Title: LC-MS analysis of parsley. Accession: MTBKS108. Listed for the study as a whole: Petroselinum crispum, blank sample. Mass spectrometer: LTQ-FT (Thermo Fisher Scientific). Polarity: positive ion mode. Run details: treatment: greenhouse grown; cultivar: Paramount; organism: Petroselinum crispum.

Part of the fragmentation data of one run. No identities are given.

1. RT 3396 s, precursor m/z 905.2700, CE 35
270.7010;88 291.2138;167 374.0315;73 435.1001;89 436.2713;284 453.2479;470 454.1394;999 456.0349;81 561.7526;125 580.9778;102 596.3703;110 599.4927;317 600.1326;70 688.0728;117 706.5688;52 722.7433;73 723.7095;88 741.3710;234 742.6075;189 744.3967;117 870.2707;348 888.1657;522

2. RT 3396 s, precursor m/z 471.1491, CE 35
268.1245;109 302.1031;238 322.0026;120 426.5144;120 428.3488;249 436.2806;307 441.7294;127 442.9723;92 444.4151;609 453.3215;99 454.3493;999

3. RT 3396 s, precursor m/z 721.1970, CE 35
271.0417;999 433.0166;40 473.2543;37 475.1321;32 519.1163;436 635.0430;81

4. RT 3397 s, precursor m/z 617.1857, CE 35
302.4387;895 346.2959;999 370.1933;781 560.1638;740

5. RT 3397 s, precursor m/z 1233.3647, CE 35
584.6104;999

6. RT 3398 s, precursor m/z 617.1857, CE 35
269.2284;167 281.1219;394 313.1969;495 375.3296;623 453.2250;360 497.1409;999 573.4053;644 599.2175;413

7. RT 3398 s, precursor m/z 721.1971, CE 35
271.0432;999 433.0214;42 473.2342;30 475.1640;36 519.1033;443 635.1782;79

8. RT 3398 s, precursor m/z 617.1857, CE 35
208.0624;244 402.4470;371 437.1401;307 560.2542;900 577.5300;611 583.4826;999 600.3218;220 601.3073;964 602.4510;220

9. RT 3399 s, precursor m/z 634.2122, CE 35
253.0137;42 255.1547;34 270.9899;39 436.7128;34 441.1152;38 453.0074;107 454.8463;95 463.1912;170 472.0902;371 491.1246;32 523.2039;32 545.1561;112 553.0479;171 554.0656;999 615.3668;44 617.9072;37 618.5972;99

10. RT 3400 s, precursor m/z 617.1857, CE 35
453.2375;732 455.1545;879 535.3646;401 563.4965;467 599.1867;999

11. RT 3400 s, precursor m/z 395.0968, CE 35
119.0068;48 146.9471;999 165.0248;39 231.0940;57 291.1091;112 377.1638;116

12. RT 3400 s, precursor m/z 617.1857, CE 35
301.1910;122 363.2467;183 387.4596;135 416.1505;97 436.1398;136 451.0440;104 453.0320;122 498.1435;141 546.8458;88 575.1879;41 587.3690;141 591.1687;68 601.5170;999

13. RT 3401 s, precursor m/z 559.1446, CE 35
232.0863;118 259.2782;156 271.1483;596 285.3018;330 301.2737;175 342.3928;88 383.3735;282 389.0864;88 391.1794;266 397.3445;78 427.2757;418 444.1390;97 473.2284;283 498.4457;156 512.9906;285 522.4789;525 523.3867;284 526.4683;117 530.5569;166 541.2569;999

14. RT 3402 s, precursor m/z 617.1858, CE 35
287.1906;501 344.1405;182 523.7288;172 563.1055;320 581.5662;243 584.2767;198 599.1495;999

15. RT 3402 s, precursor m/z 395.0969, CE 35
118.8943;42 126.8634;37 146.9289;999 165.0475;39 231.0824;65 291.0500;112 377.0883;117

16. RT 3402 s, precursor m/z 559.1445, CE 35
239.2974;349 253.0408;277 263.1168;202 298.2775;537 345.2646;462 379.0230;240 381.7631;148 382.9536;701 389.2333;203 395.3884;173 415.4749;331 421.2989;128 427.3596;276 522.1445;295 523.3763;202 526.4437;386 540.6202;999 541.4118;745

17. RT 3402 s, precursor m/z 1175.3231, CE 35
724.4292;867 1157.4017;999

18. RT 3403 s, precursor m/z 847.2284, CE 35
254.9472;126 270.9608;64 273.0570;56 291.0780;210 309.0168;55 358.8552;60 377.0497;68 395.0873;999 399.0223;68 416.9084;60 435.0201;101 453.1797;457 483.0455;37 501.1594;43 541.0175;100 599.2569;67 647.1772;59 665.2072;166 682.9854;256 685.3675;101 689.0882;31 703.0755;45 784.7685;33 793.1746;72 811.1113;119 828.9352;321

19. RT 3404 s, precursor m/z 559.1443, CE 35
215.1389;63 234.9982;64 310.3401;63 310.9865;104 343.2769;54 368.1478;59 395.3625;99 396.0654;49 396.8058;45 425.1354;90 433.1498;208 467.4349;81 522.0576;54 523.4239;194 540.3600;999 541.1080;677 544.2756;113

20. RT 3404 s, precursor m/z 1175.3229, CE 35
1103.4397;999 1156.3582;704

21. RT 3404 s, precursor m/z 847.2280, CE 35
255.1478;162 270.7620;70 273.1465;50 290.7108;30 291.3188;56 376.9419;39 395.1461;999 398.9550;31 417.0684;38 435.0976;141 452.6619;62 453.2697;330 519.1540;40 541.0609;200 581.0806;49 599.0906;43 647.2570;41 665.2136;110 683.0300;321 685.3286;47 702.9698;66 793.1196;38 810.9910;200 829.1261;351

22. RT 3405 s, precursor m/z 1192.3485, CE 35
1191.9526;999

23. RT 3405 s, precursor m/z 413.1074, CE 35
146.9704;38 329.2226;36 394.4658;161 395.0970;999

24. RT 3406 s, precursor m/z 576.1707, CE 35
255.0996;60 359.0180;51 394.3990;199 395.1367;999 557.6667;30 558.6600;44

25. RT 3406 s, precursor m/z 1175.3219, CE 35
685.3783;718 1133.4451;999

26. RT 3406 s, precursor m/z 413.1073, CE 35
147.0226;35 394.9437;999

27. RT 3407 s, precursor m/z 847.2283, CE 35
255.0625;150 270.8570;111 273.1288;54 291.2061;142 308.7648;37 359.0415;42 377.1083;53 395.0750;999 399.0316;48 417.1343;62 434.7941;84 435.4046;51 453.1328;616 519.2155;30 541.1122;151 581.0164;58 599.0898;77 647.0822;92 665.1859;150 683.1193;222 685.4132;51 702.9435;36 745.1515;32 811.0588;163 829.1915;354

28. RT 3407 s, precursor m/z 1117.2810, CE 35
599.1298;291 1072.4585;999

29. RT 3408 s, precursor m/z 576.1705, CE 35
255.0444;44 359.0284;37 394.4155;156 395.0804;999 557.9494;32 558.6755;40

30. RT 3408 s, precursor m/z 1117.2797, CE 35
447.4121;148 554.9873;148 599.1414;111 617.1591;999 1068.9337;369 1098.3157;158
